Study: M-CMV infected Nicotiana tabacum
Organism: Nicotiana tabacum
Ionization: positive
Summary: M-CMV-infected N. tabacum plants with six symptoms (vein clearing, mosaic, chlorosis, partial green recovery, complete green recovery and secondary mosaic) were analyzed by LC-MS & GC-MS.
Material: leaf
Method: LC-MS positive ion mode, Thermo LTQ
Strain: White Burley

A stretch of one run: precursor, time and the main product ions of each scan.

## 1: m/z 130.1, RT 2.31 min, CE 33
n|mass|intensity
1|74.0|3
2|130.0|100

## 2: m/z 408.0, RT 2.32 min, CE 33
n|mass|intensity
1|130.2|100
2|374.2|6
3|375.4|3
4|389.3|2

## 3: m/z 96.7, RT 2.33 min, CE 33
n|mass|intensity
1|68.9|1
2|96.9|100

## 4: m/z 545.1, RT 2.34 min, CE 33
n|mass|intensity
1|312.1|3
2|330.1|70
3|348.1|35
4|366.2|100
5|492.0|16
6|510.1|3
7|527.5|16
8|528.1|44

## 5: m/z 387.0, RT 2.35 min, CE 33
n|mass|intensity
1|174.1|23
2|190.0|44
3|350.4|3
4|351.4|31
5|352.1|100
6|369.1|5
7|370.0|4

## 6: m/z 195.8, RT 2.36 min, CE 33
n|mass|intensity
1|121.1|2
2|163.1|15
3|163.9|100
4|177.1|10
5|178.1|5
6|179.1|2
7|181.9|5

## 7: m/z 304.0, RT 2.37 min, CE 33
n|mass|intensity
1|199.1|19
2|285.3|3
3|286.1|5
4|286.8|100

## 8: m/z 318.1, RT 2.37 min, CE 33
n|mass|intensity
1|121.0|4
2|179.0|5
3|180.0|6
4|187.0|16
5|205.1|72
6|229.1|33
7|247.1|55
8|265.1|100
9|283.1|2
10|300.4|17
11|301.1|57

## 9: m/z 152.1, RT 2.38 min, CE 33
n|mass|intensity
1|88.8|3
2|107.0|2
3|109.1|3
4|122.9|66
5|124.0|14
6|125.0|3
7|133.1|8
8|134.9|100
9|152.0|9

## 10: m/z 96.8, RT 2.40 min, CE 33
n|mass|intensity
1|68.9|1
2|96.9|100

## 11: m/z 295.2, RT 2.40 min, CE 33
n|mass|intensity
1|123.0|4
2|164.3|3
3|193.3|26
4|216.2|2
5|223.7|100
6|232.8|5
7|250.5|31
8|251.4|5
9|277.1|4

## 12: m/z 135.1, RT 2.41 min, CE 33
n|mass|intensity
1|72.8|4
2|89.0|100
3|106.9|4
4|116.0|3
5|117.0|8
6|135.1|37

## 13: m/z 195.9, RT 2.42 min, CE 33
n|mass|intensity
1|162.9|10
2|163.9|100
3|177.2|8
4|178.1|4
5|179.0|2
6|181.7|5

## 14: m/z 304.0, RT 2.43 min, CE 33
n|mass|intensity
1|110.9|2
2|199.0|18
3|285.4|3
4|286.8|100

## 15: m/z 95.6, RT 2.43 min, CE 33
n|mass|intensity
1|94.9|87
2|95.9|100

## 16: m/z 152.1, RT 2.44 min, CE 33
n|mass|intensity
1|88.9|3
2|106.9|3
3|109.0|2
4|123.0|72
5|124.0|13
6|125.0|2
7|133.1|10
8|134.9|100
9|152.0|17

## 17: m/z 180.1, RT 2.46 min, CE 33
n|mass|intensity
1|132.0|12
2|133.0|55
3|134.0|56
4|134.9|12
5|137.0|4
6|147.0|4
7|148.0|6
8|151.1|31
9|152.1|7
10|161.2|10
11|162.2|17
12|163.1|100
13|180.1|2

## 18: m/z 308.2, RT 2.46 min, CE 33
n|mass|intensity
1|200.3|4
2|272.1|100
3|273.2|21
4|281.0|3

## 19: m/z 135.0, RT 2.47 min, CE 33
n|mass|intensity
1|89.0|100
2|106.9|5
3|116.0|3
4|117.1|5
5|135.0|40

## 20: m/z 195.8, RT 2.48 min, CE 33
n|mass|intensity
1|163.1|12
2|163.9|100
3|177.1|9
4|178.1|4
5|179.1|2
6|181.7|6

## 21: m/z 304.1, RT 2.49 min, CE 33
n|mass|intensity
1|111.1|2
2|199.2|18
3|285.5|4
4|286.8|100

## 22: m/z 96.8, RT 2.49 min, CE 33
n|mass|intensity
1|78.9|1
2|96.8|100

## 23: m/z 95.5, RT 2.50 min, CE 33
n|mass|intensity
1|94.8|65
2|95.9|100

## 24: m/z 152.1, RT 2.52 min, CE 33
n|mass|intensity
1|89.0|3
2|107.1|3
3|109.0|3
4|122.9|73
5|124.0|15
6|125.1|3
7|133.0|9
8|134.9|100
9|136.0|2
10|152.0|11

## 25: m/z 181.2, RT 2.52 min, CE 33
n|mass|intensity
1|131.9|7
2|132.9|63
3|134.0|100
4|135.0|27
5|136.0|2
6|148.9|16
7|160.9|2
8|162.1|9
9|162.9|41
10|164.1|7

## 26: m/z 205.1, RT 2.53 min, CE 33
n|mass|intensity
1|148.9|11
2|169.0|10
3|170.0|27
4|174.2|3
5|186.1|50
6|187.0|100
7|187.9|7

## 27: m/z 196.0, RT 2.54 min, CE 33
n|mass|intensity
1|163.2|11
2|164.0|100
3|177.1|9
4|178.0|4
5|179.0|3
6|181.7|4

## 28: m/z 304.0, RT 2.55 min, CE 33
n|mass|intensity
1|111.0|3
2|199.1|23
3|224.9|2
4|268.2|2
5|272.0|3
6|285.4|4
7|286.2|15
8|286.8|100

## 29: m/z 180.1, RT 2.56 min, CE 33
n|mass|intensity
1|121.9|11
2|132.0|13
3|132.9|49
4|134.0|46
5|135.0|10
6|136.0|13
7|146.9|3
8|148.0|7
9|151.1|4
10|152.0|3
11|153.1|3
12|160.9|7
13|162.0|12
14|163.0|100
15|163.9|19
16|180.2|2

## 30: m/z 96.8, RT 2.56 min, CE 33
n|mass|intensity
1|68.9|1
2|96.9|100

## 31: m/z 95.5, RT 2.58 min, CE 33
n|mass|intensity
1|94.9|87
2|95.8|100

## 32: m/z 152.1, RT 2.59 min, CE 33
n|mass|intensity
1|89.0|2
2|107.0|2
3|108.9|2
4|123.0|60
5|124.0|11
6|133.0|8
7|135.0|100
8|152.0|8

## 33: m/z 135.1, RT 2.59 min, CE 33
n|mass|intensity
1|88.9|100
2|106.9|4
3|116.0|3
4|117.0|5
5|135.0|42

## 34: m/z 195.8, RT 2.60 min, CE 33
n|mass|intensity
1|163.2|28
2|163.9|100
3|177.0|11
4|178.1|6
5|179.1|2
6|182.0|4

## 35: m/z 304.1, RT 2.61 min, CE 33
n|mass|intensity
1|199.1|16
2|285.3|3
3|286.8|100

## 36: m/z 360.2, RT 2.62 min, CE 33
n|mass|intensity
1|162.9|73
2|180.2|7
3|181.1|100
4|198.0|8
5|325.1|13
6|341.3|4
7|342.5|3

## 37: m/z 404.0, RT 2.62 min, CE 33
n|mass|intensity
1|180.2|4
2|207.1|24
3|225.0|100
4|386.6|4

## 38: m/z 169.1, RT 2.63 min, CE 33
n|mass|intensity
1|150.0|3
2|151.1|100

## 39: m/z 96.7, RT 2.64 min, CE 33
n|mass|intensity
1|79.1|1
2|96.8|100

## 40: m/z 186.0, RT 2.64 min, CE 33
n|mass|intensity
1|109.9|100
2|111.1|7
3|139.1|3
4|156.9|5
5|167.0|43
6|168.0|9
7|169.0|3

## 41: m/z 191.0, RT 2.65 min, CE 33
n|mass|intensity
1|115.1|2
2|118.1|3
3|119.0|4
4|130.1|8
5|131.1|2
6|133.2|3
7|135.0|4
8|145.1|4
9|148.9|3
10|155.1|3
11|161.1|4
12|162.2|2
13|163.1|3
14|171.4|3
15|172.3|35
16|173.0|100
17|173.9|11

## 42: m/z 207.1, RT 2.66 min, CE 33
n|mass|intensity
1|88.2|7
2|96.0|6
3|109.8|12
4|122.1|7
5|123.2|16
6|129.4|12
7|130.1|8
8|133.1|29
9|135.1|8
10|149.0|7
11|149.9|14
12|160.3|13
13|170.0|9
14|171.0|51
15|174.0|44
16|186.4|7
17|188.2|77
18|189.0|100
19|190.1|12
20|190.9|19
21|191.8|17
22|193.0|7

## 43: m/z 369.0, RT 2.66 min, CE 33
n|mass|intensity
1|110.0|5
2|185.0|100

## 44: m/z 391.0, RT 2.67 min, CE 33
n|mass|intensity
1|206.1|5
2|207.1|100

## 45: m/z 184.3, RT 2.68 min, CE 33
n|mass|intensity
1|109.0|11
2|109.9|100
3|139.0|2
4|157.0|3
5|166.0|3
6|167.0|40

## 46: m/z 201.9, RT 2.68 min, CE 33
n|mass|intensity
1|102.1|8
2|110.8|5
3|112.9|8
4|128.9|5
5|131.7|5
6|142.0|3
7|143.1|4
8|145.0|14
9|145.9|4
10|155.0|13
11|156.1|14
12|159.1|17
13|164.9|6
14|166.1|11
15|167.0|17
16|169.0|19
17|170.0|5
18|172.8|10
19|174.1|7
20|183.1|85
21|184.1|100
22|185.1|76

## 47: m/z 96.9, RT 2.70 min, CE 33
n|mass|intensity
1|69.0|1
2|96.8|100

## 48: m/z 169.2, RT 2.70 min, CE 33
n|mass|intensity
1|140.2|2
2|141.0|17
3|150.0|30
4|151.0|100
5|152.0|5

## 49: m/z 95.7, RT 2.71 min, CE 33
n|mass|intensity
1|67.0|1
2|95.9|100

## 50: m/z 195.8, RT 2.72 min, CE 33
n|mass|intensity
1|163.0|14
2|163.8|100
3|177.1|10
4|178.1|5
5|179.0|3
6|181.8|5

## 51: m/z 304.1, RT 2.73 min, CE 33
n|mass|intensity
1|111.1|2
2|199.0|21
3|271.2|3
4|285.2|3
5|286.3|21
6|287.0|100

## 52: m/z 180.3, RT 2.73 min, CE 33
n|mass|intensity
1|132.1|12
2|133.0|78
3|134.1|84
4|135.1|18
5|147.9|5
6|151.0|5
7|152.0|3
8|161.0|8
9|162.2|13
10|163.0|100
11|180.1|2

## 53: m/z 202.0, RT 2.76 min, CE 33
n|mass|intensity
1|154.0|6
2|154.9|29
3|155.9|100
4|183.9|3
5|184.9|11

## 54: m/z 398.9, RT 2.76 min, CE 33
n|mass|intensity
1|153.9|15
2|200.0|100

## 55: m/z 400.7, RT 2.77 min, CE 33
n|mass|intensity
1|153.9|11
2|155.0|6
3|200.1|100
4|201.1|86
5|202.1|4
6|288.2|2

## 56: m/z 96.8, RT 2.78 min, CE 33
n|mass|intensity
1|96.2|31
2|97.0|100

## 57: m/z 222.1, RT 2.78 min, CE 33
n|mass|intensity
1|149.0|8
2|150.0|5
3|151.1|14
4|159.2|4
5|160.9|6
6|163.1|6
7|165.0|6
8|175.1|17
9|176.2|7
10|177.2|10
11|178.1|17
12|179.0|4
13|190.0|9
14|191.2|5
15|193.2|7
16|194.3|6
17|202.9|30
18|204.1|100
19|205.1|41
20|205.9|5
21|207.1|21
22|209.0|6

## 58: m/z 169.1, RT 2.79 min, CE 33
n|mass|intensity
1|123.0|2
2|136.9|4
3|140.0|3
4|141.1|34
5|150.0|39
6|151.0|100
7|152.1|34

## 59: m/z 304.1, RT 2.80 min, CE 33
n|mass|intensity
1|199.2|20
2|223.0|2
3|225.1|2
4|285.3|4
5|286.3|13
6|286.9|100

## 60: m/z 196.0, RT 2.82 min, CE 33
n|mass|intensity
1|163.3|21
2|164.0|100
3|177.1|12
4|178.0|7
5|179.0|4
6|181.8|5

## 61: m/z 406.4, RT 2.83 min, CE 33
n|mass|intensity
1|173.0|2
2|175.1|35
3|227.1|7
4|244.2|7
5|245.2|2
6|259.2|27
7|353.2|7
8|374.3|100
9|375.4|19
10|387.3|2
11|388.3|6
12|389.2|3

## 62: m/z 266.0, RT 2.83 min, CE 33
n|mass|intensity
1|87.0|6
2|144.8|12
3|160.9|4
4|163.1|32
5|180.7|17
6|203.9|3
7|213.1|4
8|230.4|27
9|231.0|100
10|247.1|7
11|248.1|3
12|249.1|6
13|250.9|4

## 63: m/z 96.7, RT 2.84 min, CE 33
n|mass|intensity
1|95.9|67
2|97.0|100
